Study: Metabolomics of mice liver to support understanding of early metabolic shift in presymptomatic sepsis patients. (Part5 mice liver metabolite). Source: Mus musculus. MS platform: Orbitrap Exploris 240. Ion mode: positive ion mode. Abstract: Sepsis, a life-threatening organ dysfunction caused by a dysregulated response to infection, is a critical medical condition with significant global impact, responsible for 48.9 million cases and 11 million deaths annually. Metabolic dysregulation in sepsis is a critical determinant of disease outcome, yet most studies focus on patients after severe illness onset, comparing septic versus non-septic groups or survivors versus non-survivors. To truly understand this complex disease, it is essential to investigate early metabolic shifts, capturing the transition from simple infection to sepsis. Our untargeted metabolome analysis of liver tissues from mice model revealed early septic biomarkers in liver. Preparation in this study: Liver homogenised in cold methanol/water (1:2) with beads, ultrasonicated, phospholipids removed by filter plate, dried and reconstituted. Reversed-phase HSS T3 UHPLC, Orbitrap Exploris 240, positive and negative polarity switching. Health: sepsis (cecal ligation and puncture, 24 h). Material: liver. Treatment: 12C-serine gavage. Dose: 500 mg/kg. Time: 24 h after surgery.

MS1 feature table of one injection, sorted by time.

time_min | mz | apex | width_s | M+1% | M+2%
8.25 | 177.055 | 7.1e5 | 3 | - | -
8.25 | 667.414 | 6.7e5 | 3 | 75 | -
8.25 | 251.128 | 4.5e5 | 3 | - | -
8.25 | 163.039 | 3.6e5 | 5 | - | -
8.25 | 129.127 | 3.3e5 | 3 | - | -
8.25 | 217.143 | 2.1e5 | 6 | - | -
8.25 | 222.112 | 1.7e5 | 41 | - | -
8.25 | 130.963 | 1.4e5 | 40 | - | -
8.26 | 623.890 | 9.2e5 | 3 | - | -
8.26 | 111.117 | 8.1e5 | 5 | - | -
8.26 | 304.300 | 7.2e5 | 3 | - | -
8.26 | 263.081 | 5.5e5 | 3 | - | -
8.26 | 534.319 | 2.2e5 | 3 | - | -
8.26 | 186.149 | 1.4e5 | 12 | - | -
8.26 | 288.922 | 1.4e5 | 40 | - | -
8.27 | 513.824 | 9.2e5 | 3 | - | -
8.27 | 229.143 | 5.4e5 | 3 | - | -
8.27 | 99.008 | 2.4e5 | 3 | - | -
8.27 | 343.209 | 2.3e5 | 3 | - | -
8.27 | 200.173 | 1.5e5 | 6 | - | -
8.27 | 107.085 | 1.4e5 | 41 | - | -
8.27 | 116.071 | 1.3e5 | 41 | - | -
8.28 | 491.309 | 1.5e6 | 3 | 53 | -
8.28 | 337.075 | 1.4e6 | 3 | 22 | -
8.28 | 224.063 | 1.1e6 | 3 | - | -
8.28 | 469.296 | 1.1e6 | 4 | 15 | -
8.28 | 332.120 | 1.0e6 | 3 | - | -
8.28 | 299.062 | 9.9e5 | 3 | - | -
8.28 | 225.060 | 8.6e5 | 3 | - | -
8.28 | 447.283 | 8.3e5 | 3 | - | -
8.28 | 298.082 | 7.6e5 | 3 | - | -
8.28 | 288.253 | 6.1e5 | 3 | - | -
8.28 | 299.079 | 5.3e5 | 3 | - | -
8.28 | 430.888 | 4.7e5 | 3 | - | -
8.28 | 432.885 | 4.1e5 | 3 | - | -
8.28 | 281.051 | 3.0e5 | 3 | - | -
8.28 | 225.043 | 2.8e5 | 3 | - | -
8.28 | 452.870 | 2.0e5 | 3 | - | -
8.29 | 288.290 | 1.5e6 | 3 | 16 | -
8.29 | 268.227 | 6.5e5 | 4 | - | -
